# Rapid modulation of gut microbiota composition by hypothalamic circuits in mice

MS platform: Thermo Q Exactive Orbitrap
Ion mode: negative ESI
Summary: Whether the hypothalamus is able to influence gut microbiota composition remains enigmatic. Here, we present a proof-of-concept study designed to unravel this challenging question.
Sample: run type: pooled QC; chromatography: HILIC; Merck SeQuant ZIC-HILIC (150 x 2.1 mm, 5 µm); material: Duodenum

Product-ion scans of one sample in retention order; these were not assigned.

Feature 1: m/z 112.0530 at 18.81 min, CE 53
dominant (> 33 %): 112.0531
minor (≤ 8 %): 65.2262 / 68.4015 / 68.9959 / 80.1815 / 95.0634

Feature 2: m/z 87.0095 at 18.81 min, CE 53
dominant (> 33 %): 57.5707 / 58.6077 / 79.6786 / 87.0095

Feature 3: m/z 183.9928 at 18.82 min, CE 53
dominant (> 33 %): 68.9959 / 69.9992
intermediate (8–33 %): 112.9879 / 113.9907

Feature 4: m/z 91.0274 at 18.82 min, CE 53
dominant (> 33 %): 62.0292 / 69.4991

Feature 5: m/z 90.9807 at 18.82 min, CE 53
dominant (> 33 %): 51.9264 / 52.0443 / 56.0612 / 56.0687 / 59.9853 / 62.8978 / 63.9099 / 78.0789 / 82.0806

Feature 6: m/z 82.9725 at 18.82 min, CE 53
dominant (> 33 %): 53.4330 / 73.3363 / 74.8310

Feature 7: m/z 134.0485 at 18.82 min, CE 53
dominant (> 33 %): 92.0263 / 107.0378 / 134.0487
intermediate (8–33 %): 91.9537 / 91.9915

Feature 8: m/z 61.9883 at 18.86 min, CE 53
dominant (> 33 %): 61.9883

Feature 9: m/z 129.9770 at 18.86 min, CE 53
dominant (> 33 %): 61.9883

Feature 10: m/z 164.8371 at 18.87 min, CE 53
dominant (> 33 %): 78.9595 / 96.9612 / 164.8378
intermediate (8–33 %): 54.9124 / 56.9444 / 72.0608 / 91.9909 / 96.9707

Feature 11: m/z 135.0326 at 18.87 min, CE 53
dominant (> 33 %): 65.0146 / 92.0262 / 135.0327
intermediate (8–33 %): 66.0100 / 89.0251 / 91.9893

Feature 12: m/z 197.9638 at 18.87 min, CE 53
dominant (> 33 %): 61.9884
intermediate (8–33 %): 68.9960 / 91.9904
minor (≤ 8 %): 72.0778 / 77.9032 / 103.9778 / 133.8454

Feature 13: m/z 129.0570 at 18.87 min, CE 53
dominant (> 33 %): 84.9436
intermediate (8–33 %): 91.9938 / 95.8268 / 113.0292

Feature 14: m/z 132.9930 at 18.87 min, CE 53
dominant (> 33 %): 68.9959 / 71.0140 / 115.0050
intermediate (8–33 %): 54.0432 / 71.9156

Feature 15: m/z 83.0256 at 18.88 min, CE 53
dominant (> 33 %): 83.0256
intermediate (8–33 %): 54.1738 / 54.2620 / 58.5502 / 61.4959 / 71.3276

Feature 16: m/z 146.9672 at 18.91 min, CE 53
dominant (> 33 %): 61.9883

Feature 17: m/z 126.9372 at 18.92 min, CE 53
dominant (> 33 %): 82.9466
minor (≤ 8 %): 51.2253 / 57.3710 / 66.1740 / 66.4501 / 103.2416

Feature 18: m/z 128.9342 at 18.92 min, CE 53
dominant (> 33 %): 84.9437
intermediate (8–33 %): 63.4188 / 91.9905 / 112.7586
minor (≤ 8 %): 50.6468 / 58.9170 / 61.2196 / 65.8073

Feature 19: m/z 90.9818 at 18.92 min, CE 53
dominant (> 33 %): 54.3721 / 57.9734 / 79.9784 / 80.3316

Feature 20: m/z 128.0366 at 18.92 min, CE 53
dominant (> 33 %): 128.0366
intermediate (8–33 %): 55.5182 / 58.7152 / 78.8922 / 80.6812 / 96.1554 / 98.5253 / 125.4222

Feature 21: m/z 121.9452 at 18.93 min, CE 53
dominant (> 33 %): 61.9883 / 94.0308
intermediate (8–33 %): 50.7827 / 51.1987 / 62.3375 / 64.6514 / 68.2739 / 73.4415 / 73.7785 / 76.8139 / 114.1964

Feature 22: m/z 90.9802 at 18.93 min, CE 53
dominant (> 33 %): 51.2744 / 55.8593 / 62.4085 / 64.9492 / 76.6978 / 86.7106

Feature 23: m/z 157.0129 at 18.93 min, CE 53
dominant (> 33 %): 58.0614 / 58.0767 / 64.9691 / 89.0251 / 91.9927

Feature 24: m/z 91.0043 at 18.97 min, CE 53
dominant (> 33 %): 53.1742 / 54.5310 / 57.0943 / 61.1923 / 72.5909

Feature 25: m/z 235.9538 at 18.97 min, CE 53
dominant (> 33 %): 61.9883

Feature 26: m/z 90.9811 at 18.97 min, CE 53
dominant (> 33 %): 58.6967 / 61.7367 / 85.2864

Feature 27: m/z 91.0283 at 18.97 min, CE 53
dominant (> 33 %): 50.8942 / 55.8923 / 59.9852 / 67.0801

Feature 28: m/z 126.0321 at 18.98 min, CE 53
dominant (> 33 %): 59.6304 / 74.1063 / 75.8530 / 84.2535 / 105.5258 / 126.0332

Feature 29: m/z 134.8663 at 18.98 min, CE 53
dominant (> 33 %): 65.0145 / 92.0262 / 134.8669
intermediate (8–33 %): 66.0098 / 89.0253 / 91.9920

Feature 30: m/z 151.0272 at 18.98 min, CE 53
dominant (> 33 %): 52.0540 / 93.0273 / 108.0218 / 151.0275

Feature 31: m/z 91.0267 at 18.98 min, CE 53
dominant (> 33 %): 59.9854 / 75.9243 / 79.0629 / 81.0342

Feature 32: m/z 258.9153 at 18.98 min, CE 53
dominant (> 33 %): 91.9927 / 93.1271 / 102.9496 / 234.9393

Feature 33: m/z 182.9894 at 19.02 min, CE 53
dominant (> 33 %): 68.9958
intermediate (8–33 %): 112.9871

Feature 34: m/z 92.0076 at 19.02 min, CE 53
dominant (> 33 %): 79.4398

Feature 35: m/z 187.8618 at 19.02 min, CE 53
dominant (> 33 %): 61.9884 / 141.8694 / 159.8800
minor (≤ 8 %): 187.8625

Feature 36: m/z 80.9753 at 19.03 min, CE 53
dominant (> 33 %): 60.4311 / 64.4085 / 64.7086 / 67.0211 / 68.0641

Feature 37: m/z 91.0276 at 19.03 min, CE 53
dominant (> 33 %): 51.5919 / 54.3422 / 54.9275 / 56.6313 / 61.7099 / 67.2977 / 88.2531

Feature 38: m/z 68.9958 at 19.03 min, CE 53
dominant (> 33 %): 54.5006

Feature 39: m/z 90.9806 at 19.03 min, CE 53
dominant (> 33 %): 60.3672 / 67.5440 / 68.8042 / 69.5911 / 71.1249

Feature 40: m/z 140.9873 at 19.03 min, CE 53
dominant (> 33 %): 57.9374 / 74.9022 / 91.9919 / 100.0820

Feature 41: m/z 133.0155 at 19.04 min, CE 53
dominant (> 33 %): 68.9958 / 71.0140 / 115.0051
intermediate (8–33 %): 76.1003

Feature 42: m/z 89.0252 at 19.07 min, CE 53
dominant (> 33 %): 89.0251
minor (≤ 8 %): 50.6457 / 51.0167 / 51.1274 / 54.1472 / 58.8947 / 59.7039 / 73.4834 / 79.4481

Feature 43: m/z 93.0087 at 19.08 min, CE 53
dominant (> 33 %): 54.0467 / 65.0148 / 69.0997

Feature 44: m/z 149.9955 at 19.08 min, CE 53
dominant (> 33 %): 54.1244 / 63.0158 / 82.7037 / 91.9883 / 91.9932

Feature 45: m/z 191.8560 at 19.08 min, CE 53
dominant (> 33 %): 61.9883 / 145.8638
intermediate (8–33 %): 120.8868 / 163.8737

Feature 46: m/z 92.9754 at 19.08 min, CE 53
dominant (> 33 %): 51.1789 / 62.2507 / 62.9588 / 65.0146 / 72.6209 / 76.7585 / 84.9213

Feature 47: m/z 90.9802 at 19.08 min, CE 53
dominant (> 33 %): 53.7157 / 55.9740 / 77.1937

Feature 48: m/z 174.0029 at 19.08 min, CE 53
dominant (> 33 %): 61.9884
intermediate (8–33 %): 96.4690 / 124.6841
minor (≤ 8 %): 59.5449 / 72.0449 / 76.6131 / 107.2744 / 119.6765 / 140.2009

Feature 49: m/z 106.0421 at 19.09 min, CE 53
dominant (> 33 %): 51.0826 / 54.6961 / 57.4626 / 60.7542 / 81.9101 / 106.0420

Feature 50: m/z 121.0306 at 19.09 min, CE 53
dominant (> 33 %): 121.0313
intermediate (8–33 %): 60.5940 / 64.5696 / 82.7360

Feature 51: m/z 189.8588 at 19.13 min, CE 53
dominant (> 33 %): 61.9884 / 143.8664 / 161.8771
minor (≤ 8 %): 189.8594

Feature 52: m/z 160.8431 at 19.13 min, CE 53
dominant (> 33 %): 160.8435
minor (≤ 8 %): 61.9883 / 91.9902 / 101.1257 / 102.0807

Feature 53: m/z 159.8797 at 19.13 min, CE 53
dominant (> 33 %): 61.9884 / 141.8693 / 159.8799
intermediate (8–33 %): 54.9786 / 78.0359 / 78.0406 / 109.0119 / 111.9710 / 112.0784 / 124.0540

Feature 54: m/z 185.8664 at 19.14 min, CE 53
dominant (> 33 %): 61.9883 / 139.8741 / 157.8843
intermediate (8–33 %): 120.8906 / 165.0605 / 176.9656

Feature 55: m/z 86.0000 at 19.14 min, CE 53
dominant (> 33 %): 86.0003
intermediate (8–33 %): 66.0714 / 67.9651

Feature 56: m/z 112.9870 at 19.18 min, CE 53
dominant (> 33 %): 68.9958

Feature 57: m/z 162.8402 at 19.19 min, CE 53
dominant (> 33 %): 162.8405
intermediate (8–33 %): 61.9883
minor (≤ 8 %): 61.9855 / 63.9459 / 76.8736 / 82.0682 / 91.0566 / 102.0923

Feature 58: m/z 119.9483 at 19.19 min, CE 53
dominant (> 33 %): 61.9883
minor (≤ 8 %): 79.5386

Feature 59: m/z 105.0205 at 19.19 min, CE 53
dominant (> 33 %): 59.0138
minor (≤ 8 %): 53.8954 / 64.0150 / 82.1162 / 94.8727

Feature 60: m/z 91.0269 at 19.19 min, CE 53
dominant (> 33 %): 52.3073 / 52.7115 / 64.2043 / 67.4918 / 67.5809 / 79.4250 / 87.9387 / 88.6153

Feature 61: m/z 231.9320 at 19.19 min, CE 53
dominant (> 33 %): 61.9883 / 99.9269
intermediate (8–33 %): 91.9921 / 93.9177 / 110.9618 / 125.8786 / 172.9088 / 182.9364

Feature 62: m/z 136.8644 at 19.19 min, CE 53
dominant (> 33 %): 93.0356 / 136.8645
intermediate (8–33 %): 85.0881 / 121.8876

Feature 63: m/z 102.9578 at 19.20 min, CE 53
dominant (> 33 %): 59.0138 / 65.4963 / 91.9909 / 93.3888
